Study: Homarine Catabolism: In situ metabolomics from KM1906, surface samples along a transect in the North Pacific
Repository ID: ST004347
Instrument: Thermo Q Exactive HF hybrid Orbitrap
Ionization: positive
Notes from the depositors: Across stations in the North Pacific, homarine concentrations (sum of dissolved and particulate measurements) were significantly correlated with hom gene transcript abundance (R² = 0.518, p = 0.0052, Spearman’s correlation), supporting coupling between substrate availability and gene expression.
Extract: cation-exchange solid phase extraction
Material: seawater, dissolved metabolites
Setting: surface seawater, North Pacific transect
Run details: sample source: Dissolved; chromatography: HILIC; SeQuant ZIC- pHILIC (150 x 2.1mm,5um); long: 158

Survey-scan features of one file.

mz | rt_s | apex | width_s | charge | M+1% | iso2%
139.143 | 473 | 2.1e5 | 11 | 1 | 11 | -
100.076 | 478 | 2.6e5 | 24 | - | - | -
146.081 | 478 | 1.6e5 | 21 | - | - | -
138.055 | 482 | 8.4e6 | 20 | 1 | 8 | -
208.116 | 485 | 1.7e5 | 20 | - | - | -
191.090 | 485 | 1.4e5 | 19 | - | - | -
140.034 | 486 | 4.4e5 | 20 | 1 | 9 | -
130.159 | 488 | 2.2e5 | 18 | - | - | -
89.108 | 490 | 1.9e5 | 220 | - | - | -
127.050 | 491 | 3.4e5 | 20 | 1 | 8 | -
109.040 | 491 | 1.2e5 | 20 | - | - | -
62.983 | 492 | 2.3e5 | 46 | - | - | -
176.128 | 492 | 1.4e5 | 23 | - | - | -
112.062 | 494 | 1.3e5 | 15 | - | - | -
96.081 | 495 | 2.2e5 | 23 | - | - | -
102.128 | 500 | 1.5e5 | 81 | - | - | -
213.099 | 501 | 2.5e5 | 266 | - | - | -
115.123 | 501 | 2.4e5 | 40 | - | - | -
98.072 | 501 | 1.4e5 | 20 | - | - | -
163.050 | 504 | 1.7e5 | 20 | - | - | -
190.050 | 505 | 4.6e5 | 19 | - | - | -
182.093 | 505 | 3.3e5 | 20 | - | - | -
200.112 | 506 | 3.0e5 | 21 | 1 | 8 | -
156.058 | 506 | 2.6e5 | 20 | - | - | -
152.057 | 507 | 2.4e5 | 21 | 1 | 8 | 47
177.036 | 508 | 1.3e6 | 20 | - | - | -
155.054 | 509 | 5.6e6 | 20 | - | - | -
162.113 | 509 | 3.1e6 | 18 | 1 | 8 | 1
100.076 | 509 | 2.5e5 | 56 | - | - | -
130.159 | 509 | 2.3e5 | 33 | - | - | -
285.145 | 510 | 1.3e5 | 19 | 1 | 21 | -
104.071 | 511 | 3.5e6 | 231 | 1 | 5 | 1
122.081 | 512 | 2.1e6 | 18 | 1 | 5 | -
146.118 | 513 | 3.9e5 | 19 | 1 | 11 | -
148.097 | 513 | 3.1e5 | 24 | 1 | 8 | -
86.061 | 513 | 2.2e5 | 32 | - | - | -
190.108 | 514 | 5.2e5 | 185 | 1 | 10 | -
236.149 | 515 | 4.4e6 | 18 | 1 | 10 | 1
121.032 | 516 | 8.2e6 | 18 | 1 | 4 | 5
96.081 | 516 | 1.9e5 | 64 | - | - | -
272.970 | 516 | 1.4e5 | 520 | - | - | -
139.050 | 520 | 6.8e5 | 18 | - | - | -
124.898 | 520 | 2.8e5 | 21 | - | - | -
126.896 | 520 | 2.8e5 | 22 | - | - | -
86.061 | 520 | 2.4e5 | 19 | 1 | 5 | -
180.102 | 520 | 5.0e5 | 18 | 1 | 12 | -
165.058 | 520 | 4.1e5 | 17 | - | - | -
166.086 | 522 | 1.7e5 | 18 | 1 | 14 | -
160.097 | 523 | 7.2e5 | 19 | - | - | -
112.040 | 524 | 1.8e5 | 18 | - | - | -
143.082 | 525 | 5.8e5 | 19 | 1 | 8 | -
130.086 | 529 | 3.0e5 | 19 | 1 | 8 | -
126.137 | 530 | 9.7e5 | 18 | - | - | -
140.034 | 530 | 4.2e5 | 19 | - | - | -
80.132 | 533 | 2.9e5 | 17 | - | - | -
106.087 | 535 | 4.6e5 | 24 | - | - | -
155.082 | 542 | 3.4e6 | 17 | 1 | 7 | -
64.017 | 544 | 2.4e5 | 38 | - | - | -
212.095 | 547 | 3.4e6 | 283 | - | - | -
234.077 | 548 | 6.2e5 | 252 | - | - | -
161.092 | 548 | 1.9e5 | 16 | - | - | -
116.071 | 549 | 4.3e6 | 16 | 1 | 6 | -
70.066 | 549 | 4.8e5 | 21 | - | - | -
194.118 | 549 | 3.3e5 | 29 | 1 | 13 | -
123.115 | 552 | 4.9e6 | 17 | 1 | 6 | -
77.110 | 552 | 3.2e5 | 16 | - | - | -
100.076 | 552 | 2.1e5 | 5 | - | - | -
105.074 | 552 | 1.4e5 | 121 | - | - | -
122.109 | 554 | 1.2e6 | 17 | - | - | -
138.974 | 554 | 3.1e5 | 16 | - | - | -
121.102 | 554 | 2.8e5 | 17 | - | - | -
95.024 | 554 | 1.9e5 | 12 | - | - | -
128.954 | 554 | 1.0e6 | 129 | - | - | -
143.082 | 554 | 2.2e5 | 23 | 1 | 8 | -
113.035 | 554 | 1.6e5 | 16 | - | - | -
183.965 | 554 | 1.2e5 | 18 | - | - | -
62.982 | 557 | 2.7e5 | 49 | - | - | -
95.024 | 557 | 1.9e5 | 20 | - | - | -
278.903 | 557 | 1.4e5 | 42 | - | - | -
152.071 | 563 | 1.3e6 | 18 | 1 | 9 | -
112.062 | 565 | 3.0e5 | 10 | - | - | -
86.061 | 565 | 2.4e5 | 76 | - | - | -
100.076 | 566 | 2.8e5 | 62 | - | - | -
112.040 | 567 | 1.8e6 | 17 | - | - | -
161.063 | 569 | 1.3e5 | 20 | - | - | -
237.936 | 569 | 5.7e5 | 16 | 1 | 6 | -
82.946 | 569 | 1.8e5 | 25 | - | - | -
80.948 | 570 | 5.3e5 | 25 | - | - | -
182.081 | 570 | 1.6e5 | 16 | - | - | -
166.086 | 573 | 3.3e5 | 18 | 1 | 11 | -
132.102 | 575 | 1.2e7 | 17 | 1 | 7 | -
147.076 | 578 | 2.7e5 | 17 | - | - | -
130.050 | 578 | 1.4e5 | 17 | - | - | -
96.081 | 582 | 1.5e5 | 140 | - | - | -
145.061 | 585 | 5.2e5 | 14 | - | - | -
130.159 | 586 | 1.9e5 | 122 | - | - | -
146.000 | 586 | 1.3e5 | 16 | - | - | -
140.959 | 586 | 1.3e5 | 43 | - | - | -
189.950 | 588 | 9.6e5 | 16 | 1 | 5 | 94
128.954 | 588 | 8.3e5 | 7 | - | - | -
115.123 | 589 | 1.9e5 | 98 | - | - | -
134.081 | 590 | 2.0e5 | 16 | - | - | -
135.048 | 592 | 1.6e7 | 16 | 1 | 6 | 5
97.992 | 592 | 2.7e5 | 80 | - | - | -
162.113 | 593 | 3.0e6 | 18 | 1 | 8 | 1
128.954 | 593 | 1.1e6 | 5 | - | - | -
179.074 | 593 | 3.2e5 | 15 | 1 | 10 | 7
160.133 | 594 | 4.0e6 | 16 | 1 | 10 | -
146.118 | 595 | 1.3e6 | 16 | 1 | 9 | -
62.061 | 597 | 9.2e5 | 447 | - | - | -
100.040 | 597 | 3.7e5 | 15 | - | - | -
129.066 | 598 | 2.6e7 | 16 | 1 | 5 | -
130.063 | 598 | 1.9e5 | 15 | - | - | -
97.992 | 601 | 3.3e5 | 23 | - | - | -
236.149 | 605 | 1.5e7 | 15 | 1 | 11 | 1
128.954 | 605 | 1.2e6 | 7 | - | - | -
124.087 | 605 | 4.1e5 | 72 | - | - | -
165.058 | 605 | 2.5e5 | 13 | 1 | 11 | 13
123.041 | 605 | 2.3e5 | 65 | - | - | -
60.064 | 605 | 1.4e5 | 268 | - | - | -
152.046 | 605 | 1.3e5 | 15 | - | - | -
213.036 | 605 | 1.7e5 | 16 | - | - | -
166.053 | 606 | 4.5e5 | 16 | 1 | 7 | -
169.072 | 607 | 1.6e6 | 15 | 1 | 5 | 5
125.035 | 607 | 2.2e5 | 14 | - | - | -
188.035 | 607 | 1.8e5 | 15 | - | - | -
143.045 | 608 | 1.4e6 | 13 | 1 | 5 | -
191.054 | 608 | 5.6e5 | 15 | 1 | 5 | 5
86.061 | 610 | 2.2e5 | 14 | - | - | -
195.077 | 613 | 2.1e5 | 16 | - | - | -
100.076 | 620 | 1.8e5 | 4 | - | - | -
275.991 | 620 | 2.0e5 | 16 | 1 | 10 | -
130.050 | 622 | 1.5e5 | 15 | - | - | -
90.056 | 623 | 9.1e5 | 16 | 1 | 3 | -
147.076 | 623 | 2.7e5 | 14 | 1 | 6 | -
100.076 | 626 | 2.4e5 | 12 | - | - | -
112.062 | 626 | 1.4e5 | 14 | - | - | -
86.061 | 628 | 1.9e5 | 88 | - | - | -
176.128 | 629 | 6.3e5 | 15 | 1 | 9 | -
87.092 | 629 | 1.3e5 | 35 | - | - | -
134.081 | 630 | 1.9e5 | 16 | 1 | 8 | -
106.087 | 630 | 1.2e5 | 114 | - | - | -
64.017 | 632 | 3.4e5 | 59 | - | - | -
74.061 | 632 | 1.3e5 | 11 | - | - | -
72.081 | 633 | 3.0e5 | 238 | - | - | -
142.048 | 635 | 1.7e5 | 15 | - | - | -
74.061 | 635 | 1.5e5 | 15 | - | - | -
120.066 | 636 | 1.1e6 | 19 | 1 | 5 | -
100.076 | 636 | 2.2e5 | 12 | - | - | -
164.029 | 638 | 1.9e5 | 22 | - | - | -
111.092 | 640 | 2.1e5 | 11 | - | - | -
252.144 | 644 | 3.4e5 | 16 | 1 | 13 | -
123.041 | 644 | 2.5e5 | 47 | - | - | -
278.903 | 644 | 1.9e5 | 125 | - | - | -
100.076 | 647 | 2.2e5 | 6 | - | - | -
111.092 | 650 | 2.1e5 | 49 | - | - | -
88.076 | 651 | 3.3e5 | 24 | - | - | -
75.100 | 651 | 2.2e5 | 101 | - | - | -
179.074 | 653 | 2.9e5 | 16 | 1 | 8 | 5
245.113 | 655 | 3.2e5 | 18 | - | - | -
64.016 | 659 | 3.4e5 | 40 | - | - | -
61.040 | 659 | 2.2e5 | 100 | - | - | -
90.055 | 660 | 9.0e5 | 16 | - | - | -
100.113 | 660 | 4.5e5 | 27 | - | - | -
93.074 | 661 | 2.6e6 | 17 | - | - | -
111.069 | 661 | 6.6e5 | 20 | 1 | 5 | -
137.038 | 661 | 1.9e5 | 17 | - | - | -
132.077 | 662 | 1.0e7 | 15 | 1 | 0 | 1
157.074 | 662 | 2.3e6 | 20 | 1 | 7 | -
133.080 | 662 | 4.7e5 | 14 | 1 | 12 | -
110.072 | 662 | 2.2e5 | 18 | - | - | -
133.074 | 662 | 1.2e5 | 13 | - | - | -
156.077 | 664 | 6.1e5 | 20 | - | - | -
130.159 | 664 | 1.6e5 | 21 | - | - | -
179.056 | 664 | 1.3e5 | 17 | - | - | -
130.047 | 669 | 7.0e5 | 16 | 1 | 2 | 4
174.011 | 670 | 3.5e5 | 17 | - | - | -
152.029 | 671 | 3.0e5 | 17 | - | - | -
193.053 | 673 | 2.0e5 | 26 | 1 | 9 | -
64.016 | 675 | 3.2e5 | 8 | - | - | -
112.062 | 675 | 1.9e5 | 14 | - | - | -
100.076 | 676 | 2.6e5 | 43 | - | - | -
98.072 | 678 | 2.3e5 | 171 | - | - | -
209.048 | 679 | 1.4e6 | 16 | 1 | 8 | 5
88.076 | 682 | 3.3e5 | 76 | - | - | -
123.041 | 682 | 2.6e5 | 14 | - | - | -
367.094 | 682 | 1.4e5 | 137 | - | - | -
124.087 | 683 | 3.7e5 | 35 | - | - | -
146.092 | 684 | 1.8e5 | 14 | 1 | 7 | -
137.984 | 684 | 1.7e5 | 132 | - | - | -
180.044 | 685 | 1.3e5 | 293 | - | - | -
218.936 | 686 | 1.2e5 | 130 | - | - | -
64.016 | 687 | 3.6e5 | 68 | - | - | -
130.050 | 689 | 5.8e5 | 18 | 1 | 6 | -
147.076 | 690 | 9.7e5 | 18 | 1 | 6 | -
139.018 | 690 | 6.7e5 | 288 | - | - | -
123.041 | 690 | 2.7e5 | 19 | - | - | -
169.058 | 690 | 1.5e5 | 16 | - | - | -
133.061 | 695 | 1.5e5 | 19 | 1 | 8 | -
92.037 | 696 | 4.6e5 | 22 | - | - | -
155.043 | 696 | 1.4e5 | 15 | - | - | -
100.076 | 697 | 2.1e5 | 18 | - | - | -
474.997 | 697 | 1.3e5 | 15 | 1 | 16 | -
375.037 | 698 | 1.0e6 | 16 | - | - | -
353.055 | 699 | 3.1e6 | 14 | 1 | 12 | 2
431.033 | 699 | 3.3e5 | 15 | - | - | -
397.019 | 700 | 3.9e5 | 17 | 1 | 14 | 5
453.015 | 700 | 3.2e5 | 14 | 1 | 14 | -
103.062 | 700 | 1.5e5 | 30 | - | - | -
141.047 | 700 | 1.2e5 | 16 | - | - | -
90.055 | 700 | 1.6e6 | 14 | 1 | 3 | -
376.041 | 700 | 1.2e5 | 14 | 1 | 18 | -
309.041 | 701 | 1.4e5 | 134 | - | - | -
124.087 | 704 | 3.2e5 | 14 | - | - | -
120.003 | 706 | 1.7e5 | 6 | - | - | -
120.003 | 710 | 2.1e5 | 4 | - | - | -
100.076 | 715 | 2.0e5 | 4 | - | - | -
210.097 | 715 | 1.8e5 | 14 | 1 | 11 | -
196.039 | 715 | 1.3e5 | 18 | - | - | -
76.040 | 715 | 2.1e6 | 15 | 1 | 3 | -
106.050 | 715 | 4.3e5 | 14 | 1 | 4 | -
120.003 | 715 | 3.1e5 | 9 | - | - | -
150.014 | 715 | 2.1e5 | 16 | - | - | -
118.062 | 717 | 1.5e5 | 14 | - | - | -
92.037 | 721 | 3.9e5 | 70 | - | - | -
98.072 | 723 | 2.4e5 | 169 | - | - | -
112.062 | 724 | 1.9e5 | 14 | - | - | -
70.066 | 724 | 1.3e5 | 37 | - | - | -
141.000 | 725 | 2.6e5 | 369 | - | - | -
100.076 | 725 | 2.4e5 | 36 | - | - | -
192.024 | 725 | 1.8e5 | 13 | - | - | -
148.060 | 726 | 9.6e5 | 13 | 1 | 5 | -
124.087 | 726 | 3.4e5 | 30 | - | - | -
130.050 | 726 | 2.0e5 | 9 | 1 | 6 | -
84.045 | 726 | 1.3e5 | 9 | - | - | -
176.103 | 731 | 1.5e5 | 15 | - | - | -
97.992 | 736 | 3.9e5 | 250 | - | - | -
164.067 | 737 | 2.2e5 | 286 | - | - | -
130.159 | 738 | 1.5e5 | 151 | - | - | -
88.076 | 740 | 2.8e5 | 6 | - | - | -
134.045 | 740 | 1.8e5 | 12 | - | - | -
88.076 | 747 | 2.8e5 | 4 | - | - | -
461.128 | 747 | 2.7e5 | 15 | - | - | -
377.146 | 747 | 3.7e6 | 16 | 1 | 1 | -
372.190 | 747 | 1.8e6 | 14 | - | - | -
399.128 | 747 | 3.2e5 | 15 | - | - | -
371.187 | 747 | 2.5e5 | 15 | - | - | -
376.142 | 748 | 5.0e5 | 16 | - | - | -
124.087 | 748 | 3.2e5 | 12 | - | - | -
483.110 | 748 | 1.4e5 | 15 | - | - | -
434.137 | 748 | 1.3e5 | 15 | - | - | -
88.076 | 749 | 3.1e5 | 33 | - | - | -
731.302 | 750 | 1.5e5 | 11 | - | - | -
521.180 | 754 | 1.3e5 | 9 | - | - | -
64.016 | 756 | 2.8e5 | 54 | - | - | -
167.023 | 759 | 4.8e5 | 13 | 1 | 5 | -
189.005 | 761 | 3.4e5 | 15 | 1 | 6 | -
173.031 | 765 | 4.5e5 | 14 | - | - | -
216.995 | 766 | 3.7e5 | 14 | 1 | 3 | 7
195.013 | 766 | 1.7e5 | 13 | - | - | -
61.040 | 768 | 2.4e5 | 65 | - | - | -
124.087 | 770 | 3.1e5 | 122 | - | - | -
119.069 | 770 | 1.7e5 | 161 | - | - | -
75.056 | 772 | 1.9e5 | 245 | - | - | -
61.040 | 774 | 2.4e5 | 7 | - | - | -
62.982 | 775 | 4.1e5 | 273 | - | - | -
128.954 | 777 | 1.6e6 | 98 | - | - | -
202.922 | 777 | 1.7e5 | 93 | - | - | -
123.041 | 780 | 2.7e5 | 91 | - | - | -
162.929 | 781 | 1.7e5 | 96 | - | - | -
92.037 | 783 | 3.2e5 | 20 | - | - | -
111.092 | 788 | 1.7e5 | 18 | - | - | -
61.040 | 791 | 2.4e5 | 19 | - | - | -
61.040 | 801 | 2.3e5 | 7 | - | - | -
119.069 | 801 | 1.7e5 | 43 | - | - | -
92.037 | 803 | 3.6e5 | 38 | - | - | -
144.927 | 803 | 1.3e5 | 98 | - | - | -
111.092 | 804 | 1.8e5 | 7 | - | - | -
61.040 | 809 | 2.7e5 | 17 | - | - | -
75.100 | 814 | 1.8e5 | 17 | - | - | -
123.041 | 816 | 2.6e5 | 32 | - | - | -
144.982 | 816 | 1.9e5 | 91 | - | - | -
75.056 | 822 | 2.0e5 | 27 | - | - | -
119.069 | 823 | 1.7e5 | 32 | - | - | -
400.887 | 825 | 2.0e5 | 96 | 1 | 26 | -
168.946 | 826 | 1.3e5 | 79 | - | - | -
64.016 | 829 | 3.1e5 | 58 | - | - | -
75.100 | 829 | 1.8e5 | 54 | - | - | -
111.092 | 831 | 1.7e5 | 27 | - | - | -
75.056 | 833 | 1.9e5 | 9 | - | - | -
61.040 | 837 | 2.8e5 | 13 | - | - | -
287.991 | 845 | 2.8e5 | 15 | 1 | 10 | 5
246.965 | 846 | 3.3e5 | 17 | - | - | -
61.040 | 848 | 2.8e5 | 8 | - | - | -
92.037 | 857 | 3.2e5 | 26 | - | - | -
111.092 | 859 | 1.8e5 | 62 | - | - | -
95.050 | 859 | 1.7e5 | 180 | - | - | -
164.921 | 862 | 5.1e5 | 9 | - | - | -
142.939 | 865 | 6.8e5 | 15 | - | - | -
257.932 | 867 | 2.0e5 | 22 | - | - | -
61.040 | 868 | 2.9e5 | 8 | - | - | -
137.983 | 868 | 3.2e5 | 22 | - | - | -
75.056 | 869 | 2.1e5 | 34 | - | - | -
92.037 | 870 | 3.0e5 | 41 | - | - | -
133.028 | 873 | 5.3e5 | 16 | - | - | -
597.959 | 873 | 1.3e5 | 14 | - | - | -
367.971 | 873 | 1.3e5 | 16 | - | - | -
248.022 | 874 | 3.4e5 | 14 | - | - | -
593.003 | 874 | 1.5e5 | 10 | - | - | -
363.015 | 874 | 1.4e5 | 11 | - | - | -
252.977 | 878 | 2.5e5 | 20 | - | - | -
98.072 | 878 | 2.0e5 | 28 | - | - | -
61.040 | 879 | 3.2e5 | 4 | - | - | -
72.081 | 880 | 2.5e5 | 83 | - | - | -
112.062 | 880 | 1.9e5 | 11 | - | - | -
119.069 | 881 | 2.1e5 | 67 | - | - | -
98.072 | 882 | 2.0e5 | 4 | - | - | -
95.050 | 882 | 2.0e5 | 14 | - | - | -
382.837 | 882 | 1.3e5 | 8 | - | - | -
260.001 | 882 | 1.3e5 | 15 | - | - | -
262.888 | 883 | 4.8e5 | 9 | - | - | -
75.100 | 883 | 1.8e5 | 84 | - | - | -
130.159 | 883 | 1.5e5 | 133 | - | - | -
183.965 | 884 | 1.8e5 | 13 | - | - | -
164.921 | 885 | 5.1e5 | 11 | - | - | -
98.072 | 886 | 2.0e5 | 9 | - | - | -
124.087 | 888 | 2.8e5 | 20 | - | - | -
61.040 | 897 | 2.9e5 | 11 | - | - | -
98.072 | 900 | 1.9e5 | 46 | - | - | -
272.970 | 900 | 1.2e5 | 191 | - | - | -
124.087 | 901 | 2.6e5 | 43 | - | - | -
123.041 | 907 | 2.5e5 | 60 | 1 | 15 | -
61.040 | 908 | 3.0e5 | 6 | - | - | -
61.040 | 915 | 2.9e5 | 8 | - | - | -
111.092 | 919 | 1.6e5 | 36 | - | - | -
144.982 | 919 | 1.4e5 | 30 | - | - | -
95.050 | 926 | 1.9e5 | 39 | - | - | -
61.040 | 928 | 3.4e5 | 15 | - | - | -
64.016 | 935 | 2.7e5 | 98 | - | - | -
61.040 | 937 | 3.0e5 | 7 | - | - | -
144.982 | 940 | 1.2e5 | 8 | - | - | -
123.040 | 942 | 2.1e5 | 9 | - | - | -
112.062 | 942 | 1.7e5 | 15 | - | - | -
396.916 | 942 | 1.6e5 | 173 | - | - | -
72.081 | 943 | 2.1e5 | 37 | - | - | -
119.069 | 944 | 1.9e5 | 30 | - | - | -
95.050 | 945 | 2.1e5 | 15 | - | - | -
400.887 | 947 | 2.2e5 | 180 | - | - | -
98.072 | 947 | 2.0e5 | 19 | - | - | -
124.087 | 948 | 2.6e5 | 19 | - | - | -
75.056 | 948 | 2.3e5 | 31 | - | - | -
95.050 | 951 | 2.0e5 | 6 | - | - | -
92.037 | 955 | 2.8e5 | 56 | - | - | -
61.040 | 957 | 3.4e5 | 26 | - | - | -
95.050 | 957 | 2.0e5 | 7 | - | - | -
111.092 | 957 | 1.7e5 | 34 | - | - | -
123.040 | 959 | 2.4e5 | 15 | - | - | -
124.087 | 962 | 2.4e5 | 4 | - | - | -
75.056 | 963 | 2.2e5 | 24 | - | - | -
92.037 | 964 | 2.6e5 | 42 | - | - | -
123.040 | 964 | 2.3e5 | 18 | - | - | -
98.072 | 965 | 2.1e5 | 12 | - | - | -
98.072 | 974 | 1.9e5 | 11 | - | - | -
61.040 | 981 | 3.8e5 | 22 | - | - | -
123.040 | 983 | 2.2e5 | 4 | - | - | -
98.072 | 983 | 1.9e5 | 4 | - | - | -
124.087 | 989 | 2.6e5 | 36 | - | - | -
75.056 | 989 | 2.4e5 | 26 | - | - | -
111.092 | 989 | 1.7e5 | 10 | - | - | -
64.016 | 990 | 2.3e5 | 21 | - | - | -
98.072 | 991 | 2.3e5 | 19 | - | - | -
119.069 | 991 | 2.1e5 | 39 | 1 | 6 | -
88.076 | 992 | 3.4e5 | 257 | - | - | -
111.092 | 998 | 1.6e5 | 9 | - | - | -
98.072 | 1005 | 2.1e5 | 4 | - | - | -
130.159 | 1007 | 1.4e5 | 260 | - | - | -
98.072 | 1008 | 2.2e5 | 33 | - | - | -
137.984 | 1012 | 1.5e5 | 152 | - | - | -
95.050 | 1016 | 2.8e5 | 71 | - | - | -
64.016 | 1016 | 2.4e5 | 71 | - | - | -
124.087 | 1016 | 2.4e5 | 49 | - | - | -
111.092 | 1016 | 1.6e5 | 46 | - | - | -
61.040 | 1016 | 3.7e5 | 48 | - | - | -
119.069 | 1017 | 2.0e5 | 13 | - | - | -
92.037 | 1022 | 2.3e5 | 41 | - | - | -
112.062 | 1033 | 1.6e5 | 12 | - | - | -
123.040 | 1039 | 2.5e5 | 61 | - | - | -
119.069 | 1044 | 2.6e5 | 23 | - | - | -
162.929 | 1044 | 1.8e5 | 182 | - | - | -
95.050 | 1048 | 3.4e5 | 29 | - | - | -
88.076 | 1048 | 3.4e5 | 17 | - | - | -
168.946 | 1050 | 1.2e5 | 181 | - | - | -
62.982 | 1053 | 4.3e5 | 183 | - | - | -
234.918 | 1053 | 1.3e5 | 86 | - | - | -
98.072 | 1054 | 2.2e5 | 18 | 1 | 6 | -
202.922 | 1054 | 1.9e5 | 180 | - | - | -
128.954 | 1055 | 1.6e6 | 182 | - | - | -
119.069 | 1055 | 2.5e5 | 36 | - | - | -
123.040 | 1055 | 2.4e5 | 11 | - | - | -
144.927 | 1056 | 1.3e5 | 182 | - | - | -
